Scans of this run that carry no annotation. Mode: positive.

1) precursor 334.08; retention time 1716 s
tall (>20%):
288.013, 306.153, 315.123, 316.133
medium (5-20%):
246.008, 259.023, 271.303, 272.014, 274.124, 287.137, 289.104, 290.140, 291.027, 292.241, 317.015

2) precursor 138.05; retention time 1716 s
tall (>20%):
96.021, 96.968, 110.035
medium (5-20%):
55.981, 69.073, 104.051, 111.025, 113.869, 119.870, 122.963
short (<5%):
81.869, 107.051

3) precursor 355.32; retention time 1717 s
tall (>20%):
313.146, 314.175, 331.069
medium (5-20%):
295.269, 296.181, 332.080
short (<5%):
110.900, 128.970, 312.219, 327.121, 337.146, 337.997

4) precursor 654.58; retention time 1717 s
tall (>20%):
355.135, 371.317, 383.382, 384.379, 410.323, 473.338, 474.318, 535.235, 540.392, 610.517, 611.222, 636.249, 636.989, 637.513
medium (5-20%):
315.351, 345.139, 346.225, 401.424, 509.376, 527.200, 573.150, 595.192

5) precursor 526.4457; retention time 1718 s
tall (>20%):
210.096, 228.109
medium (5-20%):
175.103, 193.032, 210.892, 281.275, 313.062, 466.137, 479.952, 482.318, 483.304, 490.189, 508.134, 509.250
short (<5%):
387.174, 423.176, 424.189, 426.116, 468.303, 497.097, 498.320, 499.264

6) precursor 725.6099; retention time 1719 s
tall (>20%):
431.141, 707.209
medium (5-20%):
289.240, 398.895, 445.439, 449.024, 461.420, 473.501, 481.190, 525.226, 549.224, 563.558, 591.315, 596.925, 597.719, 605.672, 657.154, 687.370, 692.750, 697.306, 707.767
short (<5%):
681.305

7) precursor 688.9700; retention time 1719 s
tall (>20%):
520.324, 521.045, 561.317, 625.966, 644.434, 645.287, 653.393, 660.468, 670.473, 671.426
medium (5-20%):
299.320, 317.220, 413.322, 434.168, 507.302, 513.488, 543.270, 545.995, 549.511, 609.237, 641.657, 642.810

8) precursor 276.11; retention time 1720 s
tall (>20%):
232.137, 248.128, 258.111, 259.128
medium (5-20%):
149.989, 190.113, 202.023, 204.128, 205.089, 215.191, 216.046, 217.101, 218.182, 220.109, 230.097, 231.132, 232.989, 234.085, 245.237, 246.281, 257.090, 261.085

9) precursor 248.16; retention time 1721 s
tall (>20%):
188.201, 189.117, 190.061, 202.116, 205.050, 206.045, 220.045, 230.067, 231.143
medium (5-20%):
124.018, 150.061, 162.022, 163.100, 176.101, 178.192, 203.167, 204.084, 206.974, 212.226, 221.226, 229.158, 233.188

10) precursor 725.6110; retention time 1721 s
tall (>20%):
347.266, 430.982, 431.938, 488.351, 514.190, 590.278, 613.102, 682.316, 708.305, 708.944
medium (5-20%):
280.103, 358.240, 390.846, 413.343, 427.055, 456.178, 477.380, 598.601, 624.221, 649.151, 658.064, 709.481

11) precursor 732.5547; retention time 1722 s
tall (>20%):
480.268, 558.208, 604.593, 672.231, 714.227, 715.248, 723.017
medium (5-20%):
354.811, 368.079, 400.119, 445.087, 453.240, 476.388, 542.958, 565.474, 566.596, 652.334, 670.302, 675.641, 688.484, 689.258, 696.285

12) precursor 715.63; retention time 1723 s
tall (>20%):
587.197, 672.206, 688.109, 697.134, 698.212
medium (5-20%):
291.151, 426.190, 427.166, 431.387, 455.027, 459.260, 532.748, 544.333, 559.349, 613.422, 627.401, 635.634, 655.314, 656.487, 667.408, 671.450, 679.271

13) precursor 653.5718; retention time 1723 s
tall (>20%):
383.235, 473.442, 635.189
medium (5-20%):
201.052, 319.211, 365.356, 369.335, 401.158, 432.231, 491.135, 507.260, 517.231, 523.146, 585.105, 591.141, 592.162, 595.639, 609.327, 616.998, 625.382, 635.784, 636.425

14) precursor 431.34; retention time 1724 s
tall (>20%):
413.229
medium (5-20%):
362.342, 363.048, 387.232, 403.155, 414.195
short (<5%):
234.209, 301.197, 343.223, 345.285, 369.218, 370.072, 371.197, 372.996, 384.793, 385.415, 388.253, 389.240, 395.355, 399.183, 400.102, 404.212

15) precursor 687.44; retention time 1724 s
tall (>20%):
405.281, 559.611, 641.326, 643.341, 651.415, 656.379, 659.383, 668.703, 669.445
medium (5-20%):
305.204, 375.068, 389.239, 391.667, 425.183, 451.330, 551.321, 557.010, 587.213, 607.334, 642.451, 668.176, 670.204

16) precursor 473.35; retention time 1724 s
tall (>20%):
413.250, 429.124, 431.274, 455.100, 456.275
medium (5-20%):
415.358, 430.158, 430.689, 445.272, 454.070
short (<5%):
280.861, 299.223, 345.194, 377.109, 386.021, 399.290, 411.279, 412.214, 414.087, 419.252, 427.263, 428.084

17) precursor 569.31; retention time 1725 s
tall (>20%):
569.305
medium (5-20%):
551.118
short (<5%):
259.151, 275.342, 293.172, 382.995, 427.993, 430.320, 481.205, 507.394, 509.369, 511.228, 512.061, 523.254, 524.357, 525.273, 526.524, 533.133, 534.004, 550.267, 552.100, 554.105

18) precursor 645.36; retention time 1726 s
tall (>20%):
617.328, 626.370, 627.399, 628.295
medium (5-20%):
311.270, 323.226, 351.156, 389.398, 457.344, 467.406, 475.519, 517.091, 558.251, 573.656, 585.260, 587.336, 599.225, 600.202, 601.353, 602.483, 608.673, 609.619

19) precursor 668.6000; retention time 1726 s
tall (>20%):
272.098, 303.083, 370.991, 381.207, 391.161, 421.158, 467.320, 583.397, 583.931, 589.621, 595.531, 609.442, 611.370, 613.414, 616.485, 622.031, 625.391, 636.399, 640.274, 641.331, 650.283, 651.277

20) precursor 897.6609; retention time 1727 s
tall (>20%):
323.818, 418.930, 457.204, 460.030, 477.204, 483.298, 490.006, 521.466, 526.707, 542.315, 570.335, 691.494, 707.387, 729.594, 730.448, 735.234, 737.391, 806.326, 825.511, 860.921, 864.976, 878.875

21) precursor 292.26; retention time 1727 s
tall (>20%):
219.112, 274.146
medium (5-20%):
232.228, 233.032, 235.133, 246.077, 247.135, 248.189, 250.165, 264.098, 265.190, 275.129, 277.259
short (<5%):
206.054, 222.251, 224.200, 230.006, 236.225, 251.055, 256.201, 263.212, 278.161

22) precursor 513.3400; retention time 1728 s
tall (>20%):
295.081, 441.258, 442.211, 469.239, 477.340, 495.196, 496.304
medium (5-20%):
241.064, 317.142, 365.351, 385.294, 400.970, 444.888, 453.385, 454.146, 456.180, 467.185, 470.188, 481.159, 484.266, 485.346, 486.358

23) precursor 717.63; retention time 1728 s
tall (>20%):
205.254, 445.215, 553.554, 589.507, 649.017, 657.336, 673.395, 681.512, 699.234, 700.087
medium (5-20%):
314.060, 366.113, 387.164, 396.375, 417.103, 461.050, 590.207, 602.572, 621.389, 656.142, 664.352, 671.343

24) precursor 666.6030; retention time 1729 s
tall (>20%):
379.412, 520.237, 521.259, 539.385, 553.867, 565.344, 592.118, 598.266, 602.431, 606.368, 608.268, 609.191, 610.139, 621.400, 622.265, 623.403, 624.099, 625.604, 631.483, 648.146, 649.233, 649.753

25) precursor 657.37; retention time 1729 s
tall (>20%):
253.191, 345.107, 348.951, 357.320, 385.232, 429.395, 431.057, 507.970, 515.213, 529.286, 532.242, 599.252, 611.264, 612.467, 613.480, 614.414, 629.478, 638.322, 639.388, 640.164
medium (5-20%):
473.469, 640.733

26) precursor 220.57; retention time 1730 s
tall (>20%):
175.043, 176.037, 177.046, 177.991, 179.055, 191.982, 202.081, 203.096, 204.044, 205.231
medium (5-20%):
136.014, 148.993, 149.980, 151.113, 161.025, 162.102, 163.053, 164.108, 165.164, 190.129, 191.040, 192.976

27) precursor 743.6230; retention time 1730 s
tall (>20%):
583.532, 725.091, 725.678, 727.625
medium (5-20%):
394.069, 396.102, 436.447, 471.436, 477.701, 489.366, 515.971, 569.378, 582.332, 597.471, 615.057, 682.500, 683.377, 697.372, 698.372, 699.486, 707.578, 708.381

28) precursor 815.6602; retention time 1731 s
tall (>20%):
607.348, 758.260, 774.295, 788.461
medium (5-20%):
324.311, 337.134, 350.139, 362.189, 439.073, 440.218, 464.316, 465.077, 476.553, 483.653, 498.577, 616.409, 688.366, 728.546, 756.097, 760.590, 770.209, 800.783

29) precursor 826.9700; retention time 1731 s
tall (>20%):
366.309, 388.153, 468.375, 504.922, 601.393, 643.227, 645.466, 669.583, 691.295, 699.278, 707.898, 724.630, 758.115, 764.339, 767.298, 768.323, 783.427, 789.793, 794.672, 796.654, 808.098, 808.756

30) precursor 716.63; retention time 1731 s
tall (>20%):
477.384, 585.461, 588.693, 589.368, 597.279, 658.513, 672.286, 688.439, 698.314, 699.256
medium (5-20%):
371.290, 374.183, 467.028, 529.945, 536.427, 553.471, 606.381, 644.425, 657.101, 671.248, 673.397, 684.389

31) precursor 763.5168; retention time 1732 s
tall (>20%):
415.207, 465.125, 607.594, 705.324, 719.596, 745.362, 746.375
medium (5-20%):
354.135, 382.305, 520.052, 613.316, 623.518, 635.374, 647.403, 664.447, 666.124, 668.079, 698.268, 703.231, 709.506, 716.336, 727.380

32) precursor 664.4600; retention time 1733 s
tall (>20%):
552.134, 607.218, 608.226
medium (5-20%):
551.174, 646.324
short (<5%):
318.302, 325.139, 408.088, 443.997, 462.787, 495.223, 496.246, 503.365, 528.951, 537.290, 584.328, 619.477, 621.329, 622.214, 628.430, 637.510, 647.170

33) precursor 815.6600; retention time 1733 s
tall (>20%):
757.355
medium (5-20%):
413.031, 428.258, 449.280, 477.331, 513.336, 555.361, 571.136, 642.800, 671.184, 687.244, 699.133, 725.267, 725.780, 743.596, 747.377, 753.699, 769.758, 771.639, 773.257, 778.989, 797.330

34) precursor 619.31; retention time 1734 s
tall (>20%):
499.356
medium (5-20%):
500.305, 539.384, 559.032, 601.206, 602.201
short (<5%):
265.233, 393.307, 419.151, 445.372, 476.154, 495.480, 503.225, 505.072, 518.123, 557.174, 561.050, 574.280, 575.354, 583.697, 591.159, 600.353

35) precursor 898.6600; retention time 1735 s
tall (>20%):
335.134, 398.226, 405.347, 488.402, 496.229, 510.488, 522.397, 541.408, 565.362, 584.156, 611.163, 658.561, 663.408, 774.505, 787.196, 838.349, 839.039, 880.154
medium (5-20%):
328.113, 546.366, 577.117, 627.926

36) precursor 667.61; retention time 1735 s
tall (>20%):
292.984, 360.224, 426.065, 500.155, 509.252, 521.243, 522.269, 539.364, 579.253, 599.215, 602.497, 603.211, 607.100, 609.339, 623.407, 631.026, 632.136, 640.335, 645.018, 649.102, 649.660, 650.281

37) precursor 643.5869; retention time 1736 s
tall (>20%):
271.144, 515.377, 605.454, 625.328, 626.302
medium (5-20%):
244.081, 331.136, 365.147, 371.161, 375.108, 385.130, 426.361, 459.227, 470.402, 489.473, 583.476, 593.228, 597.122, 599.422, 600.336, 615.652, 634.279

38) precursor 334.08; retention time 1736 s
tall (>20%):
288.198, 290.178, 306.234, 315.139, 316.198
medium (5-20%):
274.190, 275.340, 287.150, 289.167, 305.140, 317.095

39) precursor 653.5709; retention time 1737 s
tall (>20%):
218.948, 229.238, 333.050, 373.358, 383.141, 383.797, 389.387, 509.065, 542.126, 580.816, 606.241, 612.682, 626.195, 636.160, 637.243
medium (5-20%):
200.968, 324.118, 369.140, 406.496, 475.998, 483.274, 625.084

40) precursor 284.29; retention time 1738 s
tall (>20%):
87.916, 102.000, 200.150, 225.191, 227.137, 228.184, 240.170, 241.037, 242.143, 243.137, 256.175, 257.136, 266.156, 267.151
medium (5-20%):
116.105, 213.974, 224.054, 226.064, 238.067, 239.226, 244.167, 254.192

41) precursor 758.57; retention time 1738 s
tall (>20%):
366.117, 406.915, 422.392, 433.180, 443.408, 485.219, 490.096, 512.034, 578.505, 587.567, 612.883, 645.405, 653.936, 656.274, 670.202, 673.304, 676.322, 698.856, 712.463, 715.626, 723.152, 741.570

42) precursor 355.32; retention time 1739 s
tall (>20%):
313.181, 314.180, 331.097
medium (5-20%):
295.153, 296.193, 332.051, 337.174
short (<5%):
110.915, 128.991, 310.193, 311.213, 312.213, 324.168, 327.263, 338.224

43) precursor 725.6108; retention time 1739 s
tall (>20%):
431.163, 473.199, 681.408, 683.335, 687.504, 689.373
medium (5-20%):
369.237, 395.084, 447.082, 453.417, 461.177, 472.202, 489.344, 529.395, 580.803, 589.239, 649.482, 679.261, 682.298, 697.377, 706.859, 707.790

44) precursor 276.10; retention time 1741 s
tall (>20%):
232.020, 234.075, 258.145
medium (5-20%):
148.193, 163.083, 176.197, 190.119, 192.055, 202.076, 203.996, 205.159, 206.171, 214.078, 216.090, 217.093, 220.234, 230.042, 231.255, 233.096, 246.188, 248.137, 259.158

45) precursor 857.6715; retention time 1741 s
tall (>20%):
317.932, 385.370, 438.231, 496.725, 575.385, 659.497, 701.498, 725.423, 757.576, 811.049, 812.284, 815.394, 827.326, 839.596
medium (5-20%):
294.974, 509.196, 540.303, 567.140, 569.719, 731.405, 797.482, 821.845

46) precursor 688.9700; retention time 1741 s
tall (>20%):
486.193, 561.204, 575.319, 625.613, 643.066, 643.842, 644.557, 645.190, 652.657, 670.360, 671.212
medium (5-20%):
280.125, 385.163, 399.288, 467.362, 471.454, 477.197, 528.184, 530.071, 629.677, 661.769, 667.095

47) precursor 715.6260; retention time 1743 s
tall (>20%):
587.414, 656.343, 657.272, 697.412
medium (5-20%):
295.053, 338.362, 351.281, 355.190, 392.267, 403.280, 425.100, 441.137, 486.051, 569.539, 570.366, 574.342, 588.227, 595.468, 601.807, 605.288, 634.252, 698.408

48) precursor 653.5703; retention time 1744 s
tall (>20%):
355.155, 383.189, 401.127, 606.872, 609.405, 635.196, 636.172
medium (5-20%):
323.269, 327.177, 361.006, 389.189, 399.143, 477.293, 521.230, 525.261, 573.348, 585.110, 593.325, 617.554, 623.300, 625.965, 644.313

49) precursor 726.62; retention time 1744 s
tall (>20%):
430.452, 431.409, 432.258, 450.264, 524.996, 525.754, 599.029, 640.535, 708.486, 709.357
medium (5-20%):
217.799, 350.902, 493.127, 534.398, 537.158, 541.333, 583.478, 609.972, 639.380, 644.168, 680.948, 690.398

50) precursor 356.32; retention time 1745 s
tall (>20%):
314.194, 315.237, 338.097
medium (5-20%):
296.122, 297.028, 311.132, 313.189, 328.226, 332.054, 332.924, 339.150
short (<5%):
258.275, 265.068, 282.201, 284.231, 294.286, 295.262, 298.203, 309.989, 312.173, 329.212, 341.963

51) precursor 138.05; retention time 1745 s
tall (>20%):
96.004, 96.894, 109.943, 119.992, 121.108
medium (5-20%):
55.910, 67.956, 83.008, 83.989, 106.130, 110.851, 122.861, 129.001

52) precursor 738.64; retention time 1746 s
tall (>20%):
225.236, 406.207, 413.894, 443.137, 452.435, 493.915, 530.396, 563.711, 566.267, 613.516, 635.500, 636.469, 637.259, 656.345, 670.454, 680.432, 692.007, 694.104, 710.522, 719.862, 720.535, 721.432

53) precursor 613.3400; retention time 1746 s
tall (>20%):
613.335
medium (5-20%):
595.370, 596.375
short (<5%):
283.069, 327.273, 375.280, 460.139, 467.272, 486.375, 491.761, 509.388, 523.336, 545.187, 554.168, 555.121, 567.216, 568.462, 569.218, 570.007, 575.045, 581.230, 585.247

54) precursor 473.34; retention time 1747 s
tall (>20%):
413.250, 431.320, 455.171
medium (5-20%):
361.259, 411.297, 414.287, 415.102, 416.341, 417.236, 427.188, 428.242, 429.293, 430.193, 437.004, 445.413, 446.295, 454.266, 456.179
short (<5%):
305.300, 331.067, 345.174, 399.178

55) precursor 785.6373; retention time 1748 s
tall (>20%):
276.241, 374.302, 493.441, 541.428, 611.147, 657.402, 683.055, 701.422, 723.471, 725.433, 727.682, 739.487, 741.227, 741.849, 743.522, 767.211, 767.982
medium (5-20%):
449.922, 489.471, 506.839, 605.819, 752.974

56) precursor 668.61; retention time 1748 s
tall (>20%):
261.288, 263.200, 465.297, 488.280, 522.449, 527.166, 569.179, 604.480, 625.444, 636.036, 650.245, 651.233
medium (5-20%):
334.146, 384.148, 389.340, 493.226, 541.128, 550.335, 609.187, 611.378, 615.153, 626.568

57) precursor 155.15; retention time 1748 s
tall (>20%):
73.046, 113.876, 136.943
medium (5-20%):
110.027, 112.948, 127.053
short (<5%):
82.001, 108.899, 112.017, 126.071, 138.157, 146.077

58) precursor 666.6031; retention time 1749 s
tall (>20%):
336.301, 509.354, 513.312, 546.396, 555.219, 557.379, 602.603, 609.308, 610.000, 621.380, 648.291, 649.250
medium (5-20%):
216.061, 390.054, 399.199, 497.137, 565.404, 595.436, 604.378, 625.570, 631.582, 643.167

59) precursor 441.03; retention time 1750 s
tall (>20%):
381.157, 396.166, 397.166, 412.098, 422.162, 423.137
medium (5-20%):
295.086, 305.027, 355.165, 364.342, 369.154, 372.397, 373.210, 383.286, 394.382, 395.214, 398.150, 398.984, 404.290, 410.367, 413.217, 424.046

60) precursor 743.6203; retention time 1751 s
tall (>20%):
437.115, 460.272, 489.446, 549.420, 615.267, 683.319, 685.503, 696.938, 715.408, 725.514, 726.394, 727.572
medium (5-20%):
389.254, 421.306, 440.328, 445.156, 585.266, 627.080, 679.180, 699.413, 707.062, 708.289

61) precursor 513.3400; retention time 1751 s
tall (>20%):
295.122, 441.271, 453.198, 468.379, 469.367, 470.259, 495.255, 496.274
medium (5-20%):
241.104, 296.261, 333.116, 389.209, 442.203, 454.214, 467.289, 472.296, 477.290, 483.008, 484.171, 485.203, 486.385, 494.380

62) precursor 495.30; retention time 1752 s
tall (>20%):
451.376, 460.365, 477.186, 478.176
medium (5-20%):
285.250, 333.322, 348.971, 383.244, 397.209, 407.402, 427.214, 434.292, 435.167, 437.029, 439.103, 450.201, 452.189, 452.881, 459.052, 463.117, 465.281, 467.190

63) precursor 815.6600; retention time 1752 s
tall (>20%):
380.441, 461.305, 501.280, 611.486, 687.270, 729.435, 746.982, 757.296, 773.347, 775.343, 799.412
medium (5-20%):
343.236, 399.098, 441.401, 473.303, 497.081, 507.177, 639.259, 679.407, 695.563, 725.659, 768.843

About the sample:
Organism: Spheciospongia vesparium
Mass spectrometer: 7T LTQ FT Ultra, Thermo Fisher Scientific
Material: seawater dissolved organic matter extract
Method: reverse phase LC, positive ESI, FT-ICR
Setting: near-shore hard bottom reef
Treatment: exhalent seawater
Dataset: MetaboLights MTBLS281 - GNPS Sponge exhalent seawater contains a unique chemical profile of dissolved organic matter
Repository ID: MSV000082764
